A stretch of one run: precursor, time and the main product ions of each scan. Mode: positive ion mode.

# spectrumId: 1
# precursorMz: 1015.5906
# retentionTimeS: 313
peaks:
136.078	13
159.091	7
201.121	8
462.207	10
462.267	60
463.261	19
464.279	100
465.286	41
466.274	12
480.277	46
481.262	7
481.290	8
482.291	43
483.292	20
498.295	45
499.284	18
500.302	22
516.296	19
520.260	11
522.280	26
544.265	9
999.616	9

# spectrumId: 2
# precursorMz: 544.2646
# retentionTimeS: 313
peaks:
129.080	5
159.118	5
176.154	4
184.069	4
221.127	5
227.138	7
229.183	4
255.212	12
263.213	7
362.080	5
396.184	7
397.175	5
410.173	5
461.330	5
480.487	7
542.242	23
544.266	100

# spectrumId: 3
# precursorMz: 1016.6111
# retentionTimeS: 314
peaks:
86.095	8
337.255	11
462.264	41
463.267	14
464.280	100
465.285	40
466.274	12
480.275	40
481.270	8
482.293	66
483.296	23
498.288	43
499.284	16
500.300	23
504.273	10
506.275	6
516.295	21
518.334	8
520.263	15
522.285	31
999.622	15
1000.606	10

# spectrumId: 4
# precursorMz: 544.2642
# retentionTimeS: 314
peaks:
105.069	5
125.085	6
171.110	5
179.071	5
184.069	4
192.110	4
215.173	5
305.215	4
313.098	4
393.307	4
413.303	5
443.310	7
461.322	6
462.334	7
466.334	6
496.327	4
503.170	4
507.305	4
537.259	4
542.245	13
544.266	100

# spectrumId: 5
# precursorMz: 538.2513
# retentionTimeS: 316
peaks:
126.026	8
148.003	100
149.978	7
184.071	15
225.164	8
227.141	8
337.248	10
367.308	7
395.253	15
396.254	8
412.123	7
413.266	15
484.206	8
484.246	8
486.264	25
487.261	10
502.227	15
504.267	28
520.235	33
521.245	11
536.241	10
538.246	78

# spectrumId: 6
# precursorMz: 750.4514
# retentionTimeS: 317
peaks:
79.998	5
131.070	7
198.128	5
245.101	4
253.132	5
288.118	5
382.197	9
432.329	5
462.270	5
464.283	100
465.282	45
466.292	25
481.272	6
482.290	46
483.278	7
484.297	6
498.278	7
500.303	15
501.307	5
536.161	5
581.707	4
622.006	5

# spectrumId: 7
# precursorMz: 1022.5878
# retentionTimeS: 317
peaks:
199.073	5
302.139	5
464.283	39
465.285	9
466.290	10
480.275	7
482.292	17
483.286	5
486.261	10
500.297	8
501.295	6
504.279	16
505.275	4
506.273	5
517.333	8
520.273	8
521.277	5
522.287	100
523.290	34
524.298	12
544.255	6
999.602	6

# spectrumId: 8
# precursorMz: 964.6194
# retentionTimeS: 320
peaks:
120.084	5
147.083	5
173.127	5
197.106	6
242.153	6
253.195	5
316.137	6
339.278	11
343.154	10
464.280	100
465.286	15
466.303	8
482.291	35
483.294	14
500.303	38
501.308	9
504.265	5
522.291	8
543.329	5
544.265	7
811.397	6
887.388	6

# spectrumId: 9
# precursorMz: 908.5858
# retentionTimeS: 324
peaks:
186.094	2
189.159	2
211.137	2
304.150	2
339.272	4
373.279	2
464.281	100
465.283	33
466.233	2
466.279	8
467.277	2
482.291	34
483.291	11
484.292	7
485.291	2
498.278	2
498.339	2
498.388	2
499.368	2
500.301	42
501.314	9
502.307	4

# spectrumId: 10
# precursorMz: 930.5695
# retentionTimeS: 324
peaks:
102.056	6
109.100	5
142.088	6
221.055	5
373.262	6
374.279	6
397.272	13
464.297	7
465.280	15
482.288	12
483.285	5
486.267	6
500.311	13
501.315	10
502.305	6
504.275	30
505.284	7
522.182	5
522.290	100
523.287	48
524.292	10
930.557	6

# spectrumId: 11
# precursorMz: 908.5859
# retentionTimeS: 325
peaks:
84.044	6
129.102	7
148.005	6
148.082	7
197.076	7
226.119	9
284.187	6
311.199	6
332.096	7
339.264	12
416.185	7
464.283	100
465.293	39
479.758	7
482.291	43
483.288	14
500.301	39
501.305	17
540.278	6
544.252	7
545.263	6
689.152	6

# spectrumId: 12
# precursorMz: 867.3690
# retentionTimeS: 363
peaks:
110.071	3
129.098	4
135.081	2
136.077	2
141.106	3
146.991	3
159.092	2
184.075	5
185.126	2
257.124	3
281.137	3
311.256	3
437.192	12
453.166	100
454.169	23
455.167	11
824.810	3
830.070	2

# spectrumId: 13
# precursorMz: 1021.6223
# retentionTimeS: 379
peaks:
104.108	9
129.065	3
146.975	4
184.072	77
185.075	6
187.090	3
361.289	3
493.260	3
502.285	3
502.350	3
504.318	3
520.272	5
520.339	100
521.343	21
522.335	4
524.275	4
542.322	24
543.263	3
543.329	13
923.872	3

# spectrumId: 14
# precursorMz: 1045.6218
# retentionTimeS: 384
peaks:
102.057	5
104.106	22
184.072	22
185.076	8
248.144	5
307.143	4
483.261	9
520.335	100
521.335	33
542.318	52
543.317	15
544.299	5
544.337	12
545.336	8
566.316	5
590.315	12
627.290	5
840.553	5
1041.614	5
1041.727	5

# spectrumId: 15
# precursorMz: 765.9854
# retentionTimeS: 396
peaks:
87.094	2
104.108	13
105.113	2
184.068	6
197.114	2
459.250	8
460.251	4
518.320	100
519.324	27
520.330	4
762.978	2

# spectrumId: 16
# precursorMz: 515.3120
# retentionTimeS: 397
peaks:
86.097	2
104.107	37
105.110	2
146.982	8
313.270	5
314.280	1
415.219	1
459.247	100
460.248	7
478.329	1

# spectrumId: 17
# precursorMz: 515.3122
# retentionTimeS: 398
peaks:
86.091	2
104.108	39
146.982	7
313.269	4
415.214	2
459.245	100
460.247	10
462.268	1
480.299	1

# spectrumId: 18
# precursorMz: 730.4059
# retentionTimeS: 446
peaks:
126.020	5
133.084	5
179.050	4
184.072	24
185.074	4
233.048	4
235.091	5
309.904	3
327.169	4
375.149	4
375.246	100
376.254	25
377.153	3
377.257	16
383.168	4

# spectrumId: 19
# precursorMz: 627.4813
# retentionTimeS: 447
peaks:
123.084	5
151.082	10
179.070	10
181.077	6
191.105	5
193.127	9
224.104	5
323.152	6
325.232	100
326.235	20
341.309	6
437.173	6
440.093	5
618.735	6
624.040	5

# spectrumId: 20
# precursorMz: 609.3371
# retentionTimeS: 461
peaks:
147.041	5
151.075	3
165.093	6
166.050	5
173.014	3
184.070	13
191.024	5
281.133	7
282.094	4
283.117	6
284.109	3
289.277	4
335.209	3
337.272	3
351.238	3
352.256	4
607.298	4
609.335	100

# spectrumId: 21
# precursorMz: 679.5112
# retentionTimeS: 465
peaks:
94.074	5
123.045	6
135.005	6
137.048	5
143.013	6
146.977	5
163.011	4
176.028	5
184.072	100
185.073	11
188.108	5
227.132	5
289.260	6
313.286	4
322.239	4
351.248	67
352.253	13
390.255	4
425.263	5
505.265	5

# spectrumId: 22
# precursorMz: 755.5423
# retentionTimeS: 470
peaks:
117.092	1
123.042	2
135.009	1
146.982	2
184.073	45
222.064	2
224.058	2
277.100	1
318.179	1
363.142	1
375.135	2
376.315	5
377.264	20
378.260	4
398.184	1
399.145	1
399.217	2
401.263	100
402.269	29
403.270	2
417.246	1
561.500	1

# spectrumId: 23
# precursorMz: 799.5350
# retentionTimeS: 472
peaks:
138.065	2
175.116	2
181.082	2
184.073	72
185.072	4
264.155	2
294.193	2
313.128	2
352.158	2
377.264	100
378.272	21
379.272	5
399.254	3
411.201	4
420.232	2
447.225	2
447.288	2
612.460	2
613.464	2
737.475	2
743.331	2
797.456	3

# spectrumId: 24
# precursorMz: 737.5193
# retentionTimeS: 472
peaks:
184.071	21
189.164	8
245.223	24
263.235	51
264.237	7
313.089	13
337.272	31
338.280	9
355.284	8
377.265	45
378.270	100
379.272	50
380.273	29
383.245	25
383.746	19
384.244	13
384.736	10
385.199	13
411.202	55
413.197	19
415.200	9
734.560	11

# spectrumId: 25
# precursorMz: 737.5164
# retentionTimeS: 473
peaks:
133.088	8
165.163	7
184.072	10
245.226	31
263.234	79
264.239	14
313.091	14
337.269	23
377.268	52
378.268	100
379.269	72
380.273	28
383.207	10
383.241	26
383.739	7
384.238	6
385.201	8
409.184	8
411.203	59
412.207	11
413.197	30
414.212	6

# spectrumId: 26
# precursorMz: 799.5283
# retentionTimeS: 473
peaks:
115.117	2
147.092	2
177.164	2
184.073	58
185.078	4
186.077	2
263.230	3
314.998	2
329.169	2
337.279	2
349.151	2
377.264	100
378.222	2
378.267	22
379.278	2
399.241	3
411.200	9
413.195	2
422.198	2
526.277	2
563.355	2
738.479	2

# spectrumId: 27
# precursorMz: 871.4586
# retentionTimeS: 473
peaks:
162.907	13
164.988	2
184.072	9
221.111	2
263.226	2
267.267	2
315.020	2
377.154	2
377.264	100
378.269	31
379.272	5
383.205	2
433.197	2
517.169	2
727.471	2

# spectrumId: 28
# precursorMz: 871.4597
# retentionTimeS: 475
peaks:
133.086	3
160.913	4
162.904	13
179.174	3
184.075	22
269.101	4
270.980	7
272.041	4
301.230	4
305.089	3
342.167	5
377.265	100
378.267	17
379.268	5
380.285	4
387.160	4
399.225	5
517.182	4
631.413	3
638.416	3
823.837	4

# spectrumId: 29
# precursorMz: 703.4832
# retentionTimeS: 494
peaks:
99.045	2
101.058	1
124.048	1
125.002	1
184.035	1
184.072	100
185.075	5
186.076	1
265.249	1
299.197	2
341.310	2
371.244	1
373.208	57
374.133	1
374.212	12
375.210	1
377.269	1
413.204	1
518.379	1

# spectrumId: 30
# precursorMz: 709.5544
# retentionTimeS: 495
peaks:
184.071	7
353.151	1
353.190	1
353.265	100
354.270	18
355.277	2
373.212	1
377.266	2
379.279	82
380.282	17
381.283	3

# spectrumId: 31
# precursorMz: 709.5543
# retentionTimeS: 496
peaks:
184.073	2
353.264	100
354.267	22
355.269	3
379.279	75
380.281	16
381.282	3

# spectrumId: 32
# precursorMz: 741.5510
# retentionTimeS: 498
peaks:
151.150	2
184.071	2
191.134	2
247.241	4
265.246	8
339.287	3
349.207	3
379.278	53
380.283	100
381.285	75
382.287	24
383.285	3
384.259	3
385.182	2
385.258	24
385.758	10
386.256	10
386.758	4
413.216	12
414.230	2
415.219	4
417.213	3

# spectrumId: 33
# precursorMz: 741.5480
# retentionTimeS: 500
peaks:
184.071	14
185.072	6
254.130	6
265.253	15
306.267	9
349.203	10
379.280	50
380.281	87
381.285	100
382.285	30
384.191	6
385.171	13
385.208	6
385.254	22
385.759	13
386.215	8
386.254	14
413.219	26
414.218	5
415.215	14
739.433	8
739.538	5

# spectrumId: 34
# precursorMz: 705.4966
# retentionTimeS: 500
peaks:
115.070	3
147.083	2
176.077	3
177.090	2
184.072	83
185.073	13
211.093	2
237.087	3
249.111	3
340.286	3
349.159	5
349.210	100
349.281	3
350.211	32
351.139	5
351.232	6
353.262	58
354.273	2
379.279	37
380.284	3
447.311	3
529.239	3

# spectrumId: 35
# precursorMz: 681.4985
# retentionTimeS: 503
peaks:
121.059	4
175.130	4
184.072	51
195.064	3
221.098	4
249.142	3
291.120	4
323.158	6
324.185	4
325.167	9
325.210	100
326.213	23
351.169	4
379.281	9
405.254	4
410.229	4
537.411	3
679.417	6

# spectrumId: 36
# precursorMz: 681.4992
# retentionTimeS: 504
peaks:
123.039	2
124.052	2
133.088	2
180.105	2
184.072	26
185.076	2
209.083	2
217.198	2
237.105	2
277.211	2
322.160	2
322.235	3
323.115	5
323.145	7
325.129	4
325.208	100
326.214	21
327.211	4
328.185	2
363.299	2
369.341	2
380.285	3

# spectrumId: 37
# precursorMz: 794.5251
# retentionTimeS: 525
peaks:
87.046	4
111.078	4
129.101	3
133.088	8
153.090	3
163.111	4
177.114	4
184.074	100
185.078	6
191.126	8
205.161	4
227.123	4
361.275	4
611.458	23
612.465	5
613.470	7
735.462	13
736.466	9
737.482	8
780.507	4
791.562	4
794.524	19

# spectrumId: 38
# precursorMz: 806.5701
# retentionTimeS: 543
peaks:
89.061	6
117.089	10
135.000	6
145.123	4
146.979	7
147.098	6
161.124	4
170.123	4
175.100	5
184.073	100
186.076	5
191.124	14
213.109	6
221.138	4
291.169	4
383.169	8
385.229	33
386.227	6
447.303	50
448.309	4
749.523	5
806.577	5

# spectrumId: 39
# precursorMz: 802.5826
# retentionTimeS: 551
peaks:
89.061	6
101.098	3
103.075	6
117.087	3
118.080	4
133.087	12
147.101	5
149.117	3
151.098	3
159.139	3
177.112	4
184.072	100
185.075	13
186.089	4
191.125	9
213.116	5
227.125	3
249.177	4
270.975	4
314.990	3
405.270	3
525.295	3

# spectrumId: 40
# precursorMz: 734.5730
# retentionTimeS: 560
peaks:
101.059	6
103.078	5
117.090	4
133.085	11
135.005	12
147.098	11
165.059	5
177.110	9
184.073	100
185.075	10
191.121	4
199.090	6
203.164	4
213.110	4
216.149	5
227.970	5
244.952	4
270.974	6
288.998	4
307.279	4
359.021	4
734.569	8

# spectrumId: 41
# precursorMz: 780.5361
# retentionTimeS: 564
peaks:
89.061	8
117.088	6
133.086	15
135.002	22
146.981	11
147.101	8
159.139	8
184.073	100
185.154	5
189.150	6
200.947	7
205.141	7
213.110	8
216.137	5
216.940	5
240.068	6
262.178	5
318.251	5
352.230	5
451.136	5
451.394	5
600.499	7

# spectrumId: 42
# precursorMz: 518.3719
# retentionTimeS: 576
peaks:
120.985	2
135.000	2
176.151	2
197.082	2
224.896	2
244.972	4
249.068	6
254.995	3
256.937	2
305.128	29
306.129	3
361.097	2
361.191	100
362.195	21
363.201	4
401.296	4
417.254	39
418.230	6
418.262	7
419.256	2
473.315	14
474.326	7

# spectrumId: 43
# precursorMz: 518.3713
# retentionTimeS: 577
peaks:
121.095	4
131.069	4
135.006	10
149.018	3
158.965	4
161.134	5
163.111	4
176.069	3
177.076	3
184.894	5
218.076	4
249.063	8
291.109	4
305.129	59
306.126	6
307.129	4
361.193	100
362.196	19
385.182	4
417.252	16
418.257	11
474.317	4

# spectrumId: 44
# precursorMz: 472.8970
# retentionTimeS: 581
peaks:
123.036	7
123.119	7
135.002	19
162.078	6
184.890	6
188.156	5
200.950	37
242.943	9
270.971	16
291.107	8
291.134	9
347.176	100
362.201	6
403.236	45
417.393	6
459.299	23

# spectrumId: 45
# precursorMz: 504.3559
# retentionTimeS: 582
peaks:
99.045	4
123.042	4
123.082	6
176.071	3
179.105	3
184.887	6
209.075	3
235.049	24
291.110	50
292.113	8
293.115	5
301.140	3
310.997	3
320.102	4
347.176	100
348.179	19
375.166	3
403.240	10
404.242	4
427.332	3

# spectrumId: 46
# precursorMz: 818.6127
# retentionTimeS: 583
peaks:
87.080	2
103.075	2
133.085	4
147.097	3
177.113	5
184.073	43
186.077	4
187.140	2
211.116	3
249.164	2
261.210	2
271.156	2
278.094	2
360.324	3
361.331	2
481.283	100
482.288	29
483.288	5
638.608	2
761.499	2
804.557	2
816.561	4

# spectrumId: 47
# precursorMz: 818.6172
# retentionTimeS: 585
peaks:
89.060	4
103.067	3
117.091	5
133.088	10
145.122	6
177.110	5
184.072	59
190.123	5
191.128	5
205.144	9
213.113	4
234.953	3
265.195	5
360.326	7
417.246	4
471.327	4
481.193	3
481.283	100
482.286	34
483.283	4
637.452	4
816.609	5

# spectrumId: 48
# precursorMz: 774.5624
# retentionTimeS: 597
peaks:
86.096	6
116.024	6
121.058	6
123.040	8
155.072	9
175.036	8
177.113	12
184.073	100
185.086	7
191.126	7
199.092	7
200.951	8
216.925	7
226.953	17
281.174	6
393.014	6
406.978	6
435.256	7
442.947	6
501.336	6
627.490	6
774.570	11

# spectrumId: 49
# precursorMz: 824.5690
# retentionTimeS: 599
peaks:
101.075	6
133.086	11
146.128	6
151.097	9
184.071	100
185.083	8
191.131	8
193.090	9
209.081	6
244.976	8
265.166	7
299.191	6
312.871	6
352.986	7
357.135	7
362.920	7
367.165	7
416.255	6
480.220	6
642.514	6
765.515	11
824.578	8

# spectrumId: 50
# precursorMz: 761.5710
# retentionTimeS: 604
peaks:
103.076	11
115.074	14
131.072	8
133.086	13
164.003	8
176.065	7
181.080	11
184.072	100
191.127	9
195.098	7
209.078	9
226.948	14
235.131	11
289.003	7
362.913	10
389.249	10
391.216	10
424.873	7
595.729	7
623.503	8
759.539	9
761.573	14

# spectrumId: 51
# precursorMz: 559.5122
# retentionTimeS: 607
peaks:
135.000	5
140.063	8
150.937	6
165.058	6
176.064	6
177.052	6
193.083	6
200.946	6
216.919	7
226.944	24
251.118	8
255.122	6
307.102	6
357.287	7
364.874	6
378.996	6
557.441	6
559.511	100

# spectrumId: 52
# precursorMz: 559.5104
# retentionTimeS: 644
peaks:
80.969	37
124.111	36
125.040	41
158.991	100
163.061	70
163.084	32
175.066	72
219.066	50
226.997	31
255.155	31
287.132	33
297.086	30
335.312	35
347.247	36
429.439	30
499.470	35

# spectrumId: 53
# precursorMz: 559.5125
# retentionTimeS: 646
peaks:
159.022	27
181.152	39
209.149	25
216.999	44
227.027	100
228.034	25
248.142	26
249.208	28
257.275	30
358.333	26
365.322	27
367.324	25
487.558	35
557.640	26
557.691	24

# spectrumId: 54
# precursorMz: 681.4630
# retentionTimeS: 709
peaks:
91.012	6
135.053	10
137.106	9
175.099	9
191.088	7
209.152	8
227.035	8
237.189	10
252.237	8
271.071	9
293.272	11
311.362	7
333.365	8
353.285	7
379.312	7
381.241	7
381.325	8
551.523	6
552.521	9
613.702	100
614.710	38
615.701	14

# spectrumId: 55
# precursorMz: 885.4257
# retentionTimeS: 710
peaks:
99.091	5
103.051	6
133.135	5
157.139	9
159.021	24
199.160	6
227.031	100
229.038	11
231.139	6
236.241	5
239.232	5
295.041	10
295.118	7
295.253	5
363.056	5
441.396	6
465.191	6
479.434	8
595.237	5
613.697	7

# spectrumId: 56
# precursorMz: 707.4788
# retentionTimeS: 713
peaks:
103.113	5
137.105	5
181.146	7
193.156	6
223.178	5
245.216	4
304.333	5
394.339	5
441.496	5
495.447	6
496.436	5
551.531	14
552.517	17
607.597	9
639.716	100
640.722	41
641.719	9
663.683	7
664.674	8
704.813	8
705.571	4

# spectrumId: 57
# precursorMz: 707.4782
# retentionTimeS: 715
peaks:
91.012	6
134.065	6
159.014	13
175.058	6
227.030	10
265.274	6
359.374	8
369.312	6
437.366	5
444.327	7
495.427	13
496.432	7
551.511	22
607.589	25
639.630	8
639.713	100
640.718	44
641.728	11
663.673	15
664.710	6
705.737	6
705.803	12

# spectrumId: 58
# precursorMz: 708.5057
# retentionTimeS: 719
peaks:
220.881	4
223.168	5
271.071	6
309.258	5
336.323	4
369.166	4
495.419	49
496.424	9
497.431	10
551.499	51
552.500	22
553.514	13
607.515	4
607.584	100
608.592	41
609.591	6
639.701	22
640.698	17
641.698	4
663.665	44
664.677	34
665.669	9

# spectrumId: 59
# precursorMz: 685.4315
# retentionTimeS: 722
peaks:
685.645	100

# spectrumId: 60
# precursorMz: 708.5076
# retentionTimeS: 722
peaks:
193.141	3
323.240	2
439.341	9
440.340	3
495.289	2
495.415	53
496.420	11
497.417	5
551.495	87
552.498	33
553.508	9
554.507	3
607.576	100
608.578	31
609.576	7
639.695	4
641.704	2
663.654	76
664.526	2
664.662	22
665.661	5
666.667	3

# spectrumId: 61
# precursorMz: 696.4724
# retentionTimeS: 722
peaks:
159.006	5
193.179	7
227.011	6
229.117	5
271.064	7
283.238	7
291.252	6
293.269	6
295.254	6
307.203	7
311.274	6
313.155	7
321.304	6
325.287	7
331.283	5
337.268	6
353.181	7
560.673	100
561.670	53
562.660	14
631.692	6
694.649	7

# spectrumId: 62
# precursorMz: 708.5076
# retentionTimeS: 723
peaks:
223.161	1
383.255	1
439.333	7
440.340	1
495.414	55
496.416	16
497.416	3
551.492	88
552.496	28
553.501	5
607.572	100
608.577	39
609.580	5
610.587	2
639.681	1
663.521	1
663.653	81
664.655	38
665.662	7
666.667	1

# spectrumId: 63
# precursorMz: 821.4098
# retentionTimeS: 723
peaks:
165.141	5
175.184	5
327.166	5
418.309	5
421.244	5
617.115	4
675.617	4
685.561	5
685.639	100
686.647	43
687.647	15
726.695	7

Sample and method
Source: Mus musculus
Instrument: maXis 4G
Material: gallbladder
Treatment: vehicle
Extract: methanol-water (7:3)
Dataset: Bile acids gavage experiment
Tags: bile acids, mice
MassIVE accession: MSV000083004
